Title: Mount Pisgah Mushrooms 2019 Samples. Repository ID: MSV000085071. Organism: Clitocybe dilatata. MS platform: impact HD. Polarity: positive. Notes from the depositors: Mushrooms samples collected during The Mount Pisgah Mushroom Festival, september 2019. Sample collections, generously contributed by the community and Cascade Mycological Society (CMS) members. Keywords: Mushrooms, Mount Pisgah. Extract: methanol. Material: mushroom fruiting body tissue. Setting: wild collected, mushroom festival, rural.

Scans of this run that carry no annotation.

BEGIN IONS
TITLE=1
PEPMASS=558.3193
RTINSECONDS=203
514.3282 100
201.0746 57
496.3177 54
143.0037 38
515.3311 34
202.0813 23
497.3203 20
118.0603 13
183.0621 12
169.0451 11
516.3284 10
498.3171 6
184.0694 5
168.0367 5
437.2414 5
512.3149 5
200.0672 4
86.0667 4
213.1422 4
419.2318 3
120.0555 3
337.1479 3
70.0338 3
494.3007 3
183.1292 3
END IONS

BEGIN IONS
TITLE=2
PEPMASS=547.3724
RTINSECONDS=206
425.2987 100
426.3020 31
547.3723 18
389.2762 14
407.2878 13
251.1634 12
249.1489 10
250.1555 8
270.1837 8
237.1489 8
157.0792 7
211.1303 6
390.2786 6
427.3061 6
209.1136 5
408.2915 5
223.1307 5
252.1703 5
111.0895 5
267.1598 5
197.1126 4
139.0876 4
121.0755 4
221.1157 4
289.1816 4
159.0938 4
157.0988 4
141.1031 4
END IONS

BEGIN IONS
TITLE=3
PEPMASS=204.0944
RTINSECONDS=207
116.0227 100
204.0947 99
91.0248 88
72.0123 47
159.0334 16
117.0268 9
92.0293 5
89.0089 5
126.0404 3
END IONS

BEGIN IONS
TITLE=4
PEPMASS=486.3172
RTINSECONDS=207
285.1591 100
268.1553 80
410.2622 50
468.3079 36
392.2508 31
312.1848 30
298.1680 25
286.1625 20
486.3181 20
469.3130 19
269.1605 18
284.1527 17
411.2661 16
313.1872 13
330.1966 10
393.2565 10
450.2950 8
204.1201 6
299.1722 6
451.3011 6
302.1629 5
310.1692 4
270.1397 4
254.1389 4
86.0664 4
375.2477 4
470.3181 4
229.1277 4
END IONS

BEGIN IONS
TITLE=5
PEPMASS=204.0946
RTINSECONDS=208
144.0210 100
116.0228 69
91.0249 47
204.0948 36
72.0127 29
145.0241 10
89.0092 6
159.0330 6
117.0266 5
92.0272 4
END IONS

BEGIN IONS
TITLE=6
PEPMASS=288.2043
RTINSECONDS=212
84.9982 100
246.1454 20
120.0557 17
288.2039 15
154.0367 13
115.0049 13
72.0123 13
184.0704 12
144.0780 11
143.0008 11
113.9986 9
103.0267 9
114.1027 9
107.0610 8
145.0794 8
202.0820 7
160.0143 7
205.0836 7
215.0786 7
95.0193 7
95.0551 7
84.0517 7
105.0402 7
163.0137 7
124.9745 7
118.0593 7
189.0730 6
169.0438 6
END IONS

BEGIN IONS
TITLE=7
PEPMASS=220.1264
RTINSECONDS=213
175.0656 100
132.0552 46
72.0123 29
105.0417 27
117.0425 15
79.0236 14
91.0251 13
119.0613 9
176.0669 9
89.0415 8
133.0559 8
103.0271 8
218.1762 7
118.0520 6
70.0327 5
146.0518 5
120.0599 5
86.0292 4
130.0407 4
220.1255 4
142.0289 4
105.0193 4
86.0666 4
177.1251 4
180.1175 4
148.0533 4
158.0389 4
161.0881 4
END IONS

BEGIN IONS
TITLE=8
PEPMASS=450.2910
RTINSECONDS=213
450.2909 100
156.0541 36
404.2858 32
110.0438 31
157.0616 10
405.2860 9
277.1659 7
83.0559 6
406.2933 6
112.0606 6
175.0760 5
111.0522 5
222.1413 5
448.2736 4
184.0530 4
130.0415 3
84.0540 3
278.1671 3
152.0346 3
121.0781 3
139.0516 3
129.0643 2
95.0569 2
277.2021 2
119.0594 2
386.2707 2
133.0746 2
219.1006 2
END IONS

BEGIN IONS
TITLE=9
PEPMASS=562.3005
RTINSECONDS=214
263.1245 100
358.1543 64
141.0782 29
264.1287 21
159.0696 16
272.1626 12
70.0323 10
359.1564 9
86.0659 9
187.0669 8
277.1636 7
184.0539 5
170.0390 5
129.0782 5
132.0562 5
120.0534 5
142.0824 3
300.1565 3
107.0571 3
560.3173 3
END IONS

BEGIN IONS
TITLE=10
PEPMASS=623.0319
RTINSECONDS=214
623.0322 100
540.0040 82
477.9863 28
558.0157 27
475.9894 19
393.9642 16
455.9833 15
541.0067 10
331.9445 9
413.9706 9
415.9683 8
351.9496 5
289.9285 5
353.9442 4
329.9480 4
373.9563 4
395.9590 4
END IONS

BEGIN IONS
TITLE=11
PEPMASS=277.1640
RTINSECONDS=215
277.1639 100
144.0193 21
105.0422 16
84.0501 15
191.0657 12
219.0933 12
233.1146 10
202.0799 10
259.1533 9
143.0025 8
132.0508 7
205.0805 7
91.0242 6
275.1971 6
157.0591 6
197.0520 6
111.0179 6
147.0942 6
137.0488 5
118.0610 5
216.0128 5
72.0119 5
101.0327 5
142.0425 5
119.0590 5
109.0733 5
114.0308 5
180.0670 5
END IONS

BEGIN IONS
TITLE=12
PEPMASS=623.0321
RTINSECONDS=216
623.0326 100
540.0035 81
477.9844 30
558.0159 25
393.9642 17
475.9874 15
455.9829 15
415.9641 12
331.9432 11
541.0067 8
413.9696 8
351.9512 7
457.9756 5
289.9291 4
END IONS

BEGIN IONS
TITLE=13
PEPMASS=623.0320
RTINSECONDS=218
623.0313 100
540.0044 81
477.9851 30
558.0162 26
455.9826 17
475.9884 17
393.9639 16
413.9693 14
415.9658 13
541.0063 9
331.9444 8
351.9499 6
478.9850 5
353.9474 5
289.9318 5
457.9726 4
290.9142 4
END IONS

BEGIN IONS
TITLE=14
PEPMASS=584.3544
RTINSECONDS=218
184.0528 100
104.0795 26
582.3453 24
584.3533 23
483.3004 11
466.2478 10
412.2016 9
481.2869 8
534.3210 8
479.2726 7
552.3268 7
86.0667 6
229.1344 6
480.2737 6
201.0759 6
566.3434 5
114.0273 5
110.0441 5
581.3287 5
185.0560 5
120.0546 4
236.0788 4
118.0596 4
516.3009 4
535.3236 4
242.1348 3
156.0523 3
72.0130 3
END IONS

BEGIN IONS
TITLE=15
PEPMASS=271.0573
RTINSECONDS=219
243.0607 100
195.0359 63
225.0490 36
167.0383 33
185.0508 26
169.0536 20
244.0641 12
196.0398 9
213.0479 8
197.0514 7
140.0251 6
181.0561 5
226.0521 5
142.0415 5
168.0423 5
229.0456 4
211.0318 4
155.0377 4
186.0550 4
253.0444 3
END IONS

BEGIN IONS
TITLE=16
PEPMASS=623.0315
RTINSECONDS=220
623.0316 100
540.0026 71
477.9856 25
558.0125 21
475.9886 16
393.9651 14
455.9822 10
413.9715 10
415.9659 8
541.0035 8
331.9435 6
351.9490 6
289.9289 5
457.9766 5
353.9467 4
290.9140 4
478.9809 3
END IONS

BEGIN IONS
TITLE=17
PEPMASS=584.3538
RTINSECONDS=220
184.0539 100
584.3524 30
582.3518 28
104.0789 23
481.2897 13
534.3168 12
581.3257 10
466.2525 9
412.2030 8
482.2906 7
479.2718 7
120.0541 7
86.0675 7
185.0574 6
566.3436 6
110.0439 6
467.2657 5
116.0443 5
211.1260 5
318.1176 5
535.3177 4
409.3011 4
581.2734 4
516.3156 4
413.2048 4
199.1616 4
70.0342 4
129.0781 3
END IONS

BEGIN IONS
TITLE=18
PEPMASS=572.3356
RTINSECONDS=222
528.3436 100
201.0729 50
510.3328 49
467.3064 44
143.0037 32
202.0823 26
529.3500 26
553.3624 22
184.0558 20
114.0288 20
118.0591 19
468.3130 16
169.0463 15
511.3333 14
183.0613 13
535.3505 11
116.0438 10
508.3191 9
526.3303 9
203.0876 9
159.0687 9
104.0799 9
173.1107 9
570.3463 9
120.0563 8
269.1664 8
554.3561 7
433.2457 7
END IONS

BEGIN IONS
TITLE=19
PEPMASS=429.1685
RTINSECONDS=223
427.2612 100
429.1677 90
283.0922 80
184.0163 53
164.0472 36
286.0652 36
115.0594 27
116.0445 24
157.0281 22
114.0285 22
237.1019 21
409.2984 18
172.0161 17
412.2623 16
269.1697 15
154.1373 13
166.0636 12
133.0740 10
152.1205 10
284.0932 10
298.1120 9
72.0122 9
109.0738 9
256.0733 9
410.3026 9
135.0926 9
426.2834 8
119.0582 8
END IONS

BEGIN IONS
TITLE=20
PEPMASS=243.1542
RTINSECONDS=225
72.0125 100
228.2158 20
154.1003 19
154.0361 18
88.0467 11
106.0579 11
89.0428 6
180.1552 6
102.0627 5
93.0402 5
160.9975 5
105.0449 5
95.0574 5
202.1977 4
147.0905 4
109.0731 4
110.0433 4
70.0329 4
132.0779 4
121.0733 4
163.1250 4
139.0258 3
END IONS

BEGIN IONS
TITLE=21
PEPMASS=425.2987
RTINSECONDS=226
425.2999 100
157.0769 46
249.1466 43
250.1576 41
114.0270 41
115.0603 40
223.1311 34
116.0436 34
251.1647 28
407.2864 27
423.2790 26
235.1349 24
389.2753 24
195.0961 20
185.1123 20
105.0432 19
212.1112 19
213.1104 19
111.0890 18
380.2692 18
237.1487 18
209.1116 18
159.0945 17
221.1138 17
405.2748 17
408.2692 16
409.2964 15
256.1391 15
END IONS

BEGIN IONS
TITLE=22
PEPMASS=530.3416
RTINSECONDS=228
193.1033 100
211.1145 78
430.2488 54
131.0572 54
147.0935 47
220.1117 44
157.0779 41
425.2971 39
114.0278 34
210.1308 29
175.0927 27
305.1719 27
192.1193 25
326.1868 25
86.0292 25
165.1063 24
119.0585 19
412.2370 18
72.0128 18
212.1189 18
323.1869 17
228.1461 17
341.1967 16
194.1052 16
81.0026 15
312.2185 15
407.2881 14
116.0449 14
END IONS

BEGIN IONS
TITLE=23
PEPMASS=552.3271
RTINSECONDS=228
184.0533 100
104.0791 15
552.3267 12
508.3015 9
467.3087 8
351.2434 8
534.3159 7
229.1268 5
185.0574 5
269.1628 5
550.3121 4
412.1996 4
277.2009 4
124.9741 4
END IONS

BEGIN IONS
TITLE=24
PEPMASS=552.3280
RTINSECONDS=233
184.0532 100
104.0792 23
552.3284 11
185.0566 7
534.3162 6
124.9745 5
86.0665 4
END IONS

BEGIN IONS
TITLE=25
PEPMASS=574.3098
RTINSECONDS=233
515.2353 100
391.2382 41
516.2383 22
104.0798 18
574.3089 18
392.2417 14
184.0541 8
517.2460 8
114.0284 7
146.9588 7
116.0431 5
86.0669 5
185.1072 5
572.3678 4
528.3333 3
136.0513 3
255.1241 3
483.3217 3
571.3795 3
END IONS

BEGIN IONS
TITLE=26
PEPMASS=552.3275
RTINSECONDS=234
184.0531 100
104.0791 24
552.3282 12
534.3161 7
185.0564 6
452.2358 6
86.0658 5
124.9739 4
258.0951 3
END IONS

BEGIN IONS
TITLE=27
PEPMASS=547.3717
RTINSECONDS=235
425.2990 100
184.0535 47
426.3027 31
266.1517 28
547.3710 19
349.2427 14
265.1439 13
104.0790 12
331.2319 11
267.1585 11
285.1718 9
255.1591 9
251.1641 8
237.1473 7
157.0791 7
249.1491 6
283.1568 6
427.3058 6
270.1835 6
389.2772 6
223.1319 5
407.2874 5
350.2463 5
211.1296 4
209.1135 4
99.0512 4
221.1156 4
247.1337 4
END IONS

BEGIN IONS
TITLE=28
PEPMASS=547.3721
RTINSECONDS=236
425.2986 100
184.0527 48
426.3023 33
266.1518 22
547.3704 17
349.2438 13
104.0797 13
267.1571 12
265.1436 11
331.2315 10
237.1476 8
283.1542 8
407.2900 8
270.1822 7
223.1318 7
251.1625 6
249.1490 6
389.2762 6
285.1718 6
247.1317 6
255.1607 6
157.0774 5
209.1131 5
427.3064 5
221.1151 5
545.3253 5
197.1136 4
139.0871 4
END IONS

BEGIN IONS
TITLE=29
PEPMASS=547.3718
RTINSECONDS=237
425.2986 100
426.3025 32
547.3709 21
389.2758 16
407.2875 15
251.1635 10
249.1476 8
250.1561 8
270.1827 7
427.3064 6
408.2909 6
211.1306 5
157.0786 5
237.1476 5
390.2788 5
111.0897 4
157.0990 4
209.1141 4
184.0530 4
267.1608 3
139.0880 3
223.1310 3
221.1148 3
252.1703 3
END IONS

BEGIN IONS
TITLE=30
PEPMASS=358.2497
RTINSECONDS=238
226.1267 100
184.1129 46
208.1147 38
182.1336 33
202.1245 30
186.1293 28
168.1165 18
294.2298 17
200.1450 14
312.2392 12
185.1171 10
210.1347 8
227.1319 7
201.0730 7
222.1324 6
241.1486 6
180.1167 6
240.1402 6
212.1436 5
107.0561 5
295.2340 5
183.1382 5
198.1291 5
190.1017 5
149.0714 4
110.0329 4
95.0575 4
154.0990 4
END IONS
